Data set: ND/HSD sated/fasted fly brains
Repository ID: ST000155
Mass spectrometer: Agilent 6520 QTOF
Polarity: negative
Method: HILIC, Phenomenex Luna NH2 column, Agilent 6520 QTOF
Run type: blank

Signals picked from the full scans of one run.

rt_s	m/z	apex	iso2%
2006	272.879	7.6e2	-
2006	312.982	5.9e2	-
2006	227.200	5.5e2	-
2008	439.875	8.9e2	-
2010	413.863	7.7e2	-
2013	354.855	7.1e2	-
2014	399.865	6.0e2	-
2015	253.024	7.1e2	-
2015	1036.053	6.2e2	-
2016	247.048	1.1e3	-
2017	430.831	5.6e2	-
2018	370.868	1.0e3	-
2019	293.891	1.0e3	-
2019	520.847	5.8e2	-
2021	261.059	5.4e2	-
2023	434.971	6.7e2	-
2025	192.904	1.1e3	-
2027	194.903	6.4e2	-
2027	256.238	5.2e2	-
2028	196.903	6.1e2	-
2028	448.987	5.5e2	-
2029	98.953	6.8e2	-
2029	594.774	5.2e2	-
2030	313.908	5.3e2	-
2031	150.938	6.4e2	-
2032	656.786	6.3e2	-
2032	137.936	5.9e2	-
2032	580.816	5.3e2	-
2034	274.879	9.1e2	-
2035	195.032	6.4e2	-
2035	399.860	5.5e2	-
2035	364.892	5.4e2	-
2036	579.812	6.8e2	-
2036	855.978	5.9e2	-
2037	194.938	1.2e3	-
2037	430.832	5.7e2	-
2038	969.000	9.7e2	-
2038	536.806	7.8e2	-
2038	807.988	7.2e2	-
2038	1016.986	6.9e2	-
2038	434.976	6.4e2	-
2038	727.992	6.2e2	-
2038	1176.233	5.3e2	-
2039	141.016	6.4e2	-
2039	254.905	6.1e2	-
2039	374.852	5.9e2	-
2039	1036.045	5.3e2	-
2041	214.914	8.7e2	-
2041	605.997	6.4e2	-
2049	364.892	5.5e2	-
2050	247.048	1.1e3	-
2050	209.068	8.0e2	-
2050	417.071	7.8e2	-
2051	656.792	6.0e2	-
2051	261.057	5.2e2	-
2052	233.043	1.0e3	-
2052	114.925	6.3e2	-
2052	416.875	5.2e2	-
2053	519.849	8.1e2	-
2053	579.811	6.6e2	-
2054	1042.041	8.2e2	-
2054	455.833	8.1e2	-
2054	199.169	7.6e2	-
2054	827.975	6.1e2	-
2054	881.025	6.1e2	-
2054	312.983	5.9e2	-
2054	314.900	5.5e2	-
2055	374.855	5.3e2	-
2055	173.076	5.3e2	-
2056	370.870	1.1e3	-
2056	129.092	7.0e2	-
2056	227.203	6.5e2	-
2056	358.880	5.6e2	-
2056	441.868	5.4e2	-
2057	274.882	1.2e3	-
2057	413.876	5.2e2	-
2058	150.939	6.7e2	-
2058	275.107	6.6e2	-
2058	152.930	5.2e2	-
2059	287.910	5.2e2	-
2060	380.905	9.6e2	-
2060	272.877	7.0e2	-
2060	281.248	5.7e2	-
2060	312.987	5.6e2	-
2060	416.871	5.4e2	-
2061	141.017	5.9e2	-
2061	134.972	5.9e2	-
2062	235.182	8.3e2	-
2062	330.917	8.2e2	-
2062	533.812	5.8e2	-
2063	177.043	1.1e3	-
2063	364.889	7.2e2	-
2064	311.904	7.4e2	-
2064	253.018	6.6e2	-
2064	138.937	5.5e2	-
2066	415.875	8.7e2	-
2067	260.916	7.1e2	-
2069	177.039	1.1e3	-
2069	257.924	1.0e3	-
2069	580.809	6.4e2	-
2069	448.986	5.8e2	-
2069	287.913	5.4e2	-
2070	807.994	8.9e2	-
2070	968.996	8.2e2	-
2070	552.818	7.0e2	-
2070	458.828	6.7e2	-
2070	579.815	6.7e2	-
2070	195.034	5.9e2	-
2070	962.999	5.7e2	-
2070	354.854	5.5e2	-
2071	356.843	5.1e2	-
2072	260.919	7.3e2	-
2072	196.904	6.2e2	-
2072	205.160	5.2e2	-
2074	538.946	5.3e2	-
2075	455.836	6.1e2	-
2076	430.833	6.0e2	-
2076	311.904	5.7e2	-
2076	794.005	5.1e2	-
2077	311.908	6.0e2	-
2078	261.061	5.7e2	-
2079	439.877	6.8e2	-
2079	434.099	5.5e2	-
2080	706.995	6.2e2	-
2080	254.905	5.1e2	-
2081	594.773	6.0e2	-
2082	247.045	1.2e3	-
2082	330.914	7.4e2	-
2082	415.869	6.0e2	-
2082	434.966	5.3e2	-
2083	253.022	9.4e2	-
2083	520.848	6.0e2	-
2083	114.926	5.6e2	-
2087	265.147	5.5e2	-
2088	234.921	1.1e3	-
2088	412.821	1.1e3	-
2088	177.042	9.0e2	-
2088	354.851	5.4e2	-
2088	638.786	5.2e2	-
2089	968.995	7.9e2	-
2090	354.858	5.9e2	-
2091	594.775	5.3e2	-
2092	578.820	1.1e3	-
2092	235.182	7.9e2	-
2092	121.030	7.9e2	-
2092	415.876	5.9e2	-
2092	311.909	5.8e2	-
2093	233.045	1.0e3	-
2093	330.916	7.5e2	-
2093	430.829	6.8e2	-
2094	287.913	7.6e2	-
2094	138.937	5.8e2	-
2096	318.883	8.6e2	-
2098	364.888	6.9e2	-
2099	415.867	5.1e2	-
2101	193.055	1.1e3	-
2101	380.904	8.8e2	-
2101	272.880	6.8e2	-
2102	253.018	1.0e3	-
2102	137.937	6.4e2	-
2102	577.819	6.0e2	-
2102	330.982	5.9e2	-
2102	1010.026	5.2e2	-
2103	249.019	1.2e3	-
2103	535.807	1.0e3	-
2103	257.925	9.5e2	-
2103	358.885	8.6e2	-
2103	150.937	8.0e2	-
2103	638.779	5.7e2	-
2103	174.059	5.3e2	-
2103	173.076	5.3e2	-
2104	318.889	8.6e2	-
2104	260.922	6.0e2	-
2104	430.835	5.6e2	-
2105	552.820	5.1e2	-
2106	1031.994	7.8e2	-
2106	112.984	6.7e2	-
2106	399.862	5.6e2	-
2108	212.913	7.1e2	-
2109	374.852	6.2e2	-
2109	434.970	6.2e2	-
2109	579.816	5.9e2	-
2110	455.831	5.7e2	-
2111	205.159	6.7e2	-
2111	272.883	5.2e2	-
2112	969.001	8.6e2	-
2112	1010.025	5.4e2	-
2113	235.181	8.7e2	-
2113	176.928	5.2e2	-
2114	807.991	8.6e2	-
2114	261.057	8.5e2	-
2114	706.994	8.3e2	-
2114	1062.015	8.2e2	-
2114	1016.989	7.5e2	-
2114	1008.030	6.9e2	-
2114	727.992	6.6e2	-
2114	354.854	6.2e2	-
2114	855.979	6.1e2	-
2114	605.996	6.0e2	-
2115	294.888	8.0e2	-
2115	370.871	8.0e2	-
2116	275.106	7.1e2	-
2117	274.880	1.2e3	-
2117	209.068	8.1e2	-
2117	134.972	5.3e2	-
2118	458.829	6.2e2	-
2118	254.906	6.1e2	-
2119	439.875	8.8e2	-
2119	519.847	8.0e2	-
2119	227.200	6.3e2	-
2119	195.033	6.1e2	-
2119	1036.053	5.8e2	-
2119	94.980	5.1e2	-
2120	141.017	8.4e2	-
2120	455.836	5.8e2	-
2120	794.014	5.5e2	-
2120	212.074	5.1e2	-
2121	330.916	8.4e2	-
2121	294.892	8.2e2	-
2121	358.877	7.5e2	-
2121	415.873	6.7e2	-
2121	152.931	6.5e2	-
2123	318.885	9.5e2	-
2123	260.917	6.2e2	-
2123	339.904	5.7e2	-
2124	247.050	1.2e3	-
2124	150.935	8.3e2	-
2124	287.912	6.0e2	-
2124	174.059	5.6e2	-
2124	135.971	5.2e2	-
2125	314.903	7.0e2	-
2125	196.901	5.8e2	-
2125	449.102	5.4e2	-
2126	257.923	1.1e3	-
2126	417.074	9.0e2	-
2126	311.904	6.9e2	-
2126	536.806	6.3e2	-
2126	994.031	6.2e2	-
2126	138.935	5.8e2	-
2126	1036.033	5.8e2	-
2126	416.870	5.6e2	-
2126	434.105	5.2e2	-
2127	98.952	5.5e2	-
2130	364.885	7.0e2	-
2130	434.966	5.8e2	-
2130	390.810	5.1e2	-
2131	150.938	6.2e2	-
2132	214.916	7.6e2	-
2133	259.920	1.1e3	-
2133	311.908	7.0e2	-
2133	173.077	5.8e2	-
2133	477.839	5.1e2	-
2134	580.812	5.4e2	-
2135	330.917	7.9e2	-
2135	606.002	5.6e2	-
2136	380.904	1.0e3	-
2136	656.790	5.8e2	-
2137	457.830	6.7e2	-
2137	517.856	5.7e2	-
2138	435.081	9.9e2	-
2139	318.889	7.9e2	-
2140	533.811	5.4e2	-
2141	257.925	9.4e2	-
2141	364.890	7.4e2	-
2141	458.830	7.0e2	-
2141	969.011	6.7e2	-
2141	196.905	6.2e2	-
2142	253.021	1.1e3	-
2142	314.901	5.7e2	-
2142	379.910	5.6e2	-
2144	727.999	5.3e2	-
2144	260.919	5.1e2	-
2146	358.879	7.0e2	-
2146	254.907	6.1e2	-
2147	457.834	7.7e2	-
2147	552.810	5.9e2	-
2147	330.981	5.3e2	-
2148	517.850	7.1e2	-
2148	430.830	5.3e2	-
2148	195.035	5.3e2	-
2149	356.992	1.1e3	-
2149	256.235	6.7e2	-
2150	120.039	9.0e2	-
2150	209.068	8.4e2	-
2150	435.080	7.0e2	-
2150	519.843	6.5e2	-
2150	439.873	5.6e2	-
2150	214.909	5.4e2	-
2151	293.888	9.1e2	-
2151	209.935	6.6e2	-
2151	294.893	5.4e2	-
2152	578.816	1.1e3	-
2152	638.784	5.4e2	-
2154	259.923	7.9e2	-
2154	275.109	5.9e2	-
2154	500.834	5.4e2	-
2155	114.928	5.5e2	-
2157	186.973	1.1e3	-
2157	260.918	6.4e2	-
2158	152.931	5.7e2	-
2158	214.912	5.5e2	-
2159	519.851	7.3e2	-
2159	94.981	5.4e2	-
2159	577.820	5.4e2	-
2160	318.884	8.0e2	-
2161	794.006	6.8e2	-
2161	994.031	6.8e2	-
2161	908.054	6.6e2	-
2161	1010.023	6.2e2	-
2161	1062.017	5.3e2	-
2162	261.062	5.9e2	-
2162	272.879	5.8e2	-
2162	388.817	5.5e2	-
2162	135.968	5.3e2	-
2164	500.839	8.8e2	-
2164	374.855	6.3e2	-
2164	439.875	5.9e2	-
2165	314.907	6.9e2	-
2165	358.883	6.1e2	-
2166	235.181	8.4e2	-
2166	294.889	5.9e2	-
2166	275.103	5.4e2	-
2166	339.892	5.2e2	-
2168	121.030	7.4e2	-
2169	150.939	7.8e2	-
2169	272.884	5.4e2	-
2170	209.068	7.6e2	-
2170	261.057	7.6e2	-
2170	214.915	6.9e2	-
2170	196.903	5.3e2	-
2172	417.074	8.4e2	-
2172	259.920	6.4e2	-
2172	426.078	5.3e2	-
2173	138.939	5.7e2	-
2173	173.078	5.3e2	-
2174	141.017	8.3e2	-
2174	1010.026	7.8e2	-
2174	1016.990	7.5e2	-
2174	314.900	7.4e2	-
2174	455.836	5.9e2	-
2174	605.997	5.8e2	-
2174	325.022	5.4e2	-
2175	254.904	6.3e2	-
2175	434.098	6.2e2	-
2176	457.828	6.7e2	-
2176	212.076	5.9e2	-
2177	176.928	9.1e2	-
2177	253.022	8.6e2	-
2177	434.966	5.8e2	-
2177	430.831	5.7e2	-
2177	1016.981	5.4e2	-
2177	297.028	5.1e2	-
2178	205.160	8.5e2	-
2178	374.855	5.5e2	-
2178	174.060	5.5e2	-
2181	120.040	7.8e2	-
2181	374.849	5.1e2	-
2182	260.919	5.5e2	-
2184	272.882	6.6e2	-
2184	579.814	5.2e2	-
2185	358.878	8.1e2	-
2185	94.981	5.9e2	-
2186	294.890	7.4e2	-
2186	235.178	5.5e2	-
2187	194.933	1.1e3	-
2187	134.973	6.1e2	-
2188	259.919	7.2e2	-
2188	380.901	7.0e2	-
2188	271.085	5.8e2	-
2189	293.890	9.1e2	-
2189	364.888	6.4e2	-
2190	807.990	9.6e2	-
2190	1062.026	6.0e2	-
2190	330.980	5.2e2	-
2191	417.075	5.7e2	-
2192	434.972	8.5e2	-
2192	114.925	7.9e2	-
2193	1036.060	5.1e2	-
2194	272.879	7.9e2	-
2195	129.092	5.9e2	-
2196	339.897	5.7e2	-
2197	137.936	5.3e2	-
2199	256.236	6.8e2	-
2201	415.875	6.2e2	-
2202	536.804	5.4e2	-
2204	314.903	8.7e2	-
2204	211.061	5.1e2	-
2205	196.903	6.0e2	-
2211	141.018	6.9e2	-
2212	212.914	8.3e2	-
2213	205.160	5.7e2	-
2214	272.878	6.1e2	-
2214	294.894	5.4e2	-
2215	318.886	7.8e2	-
2216	287.907	5.4e2	-
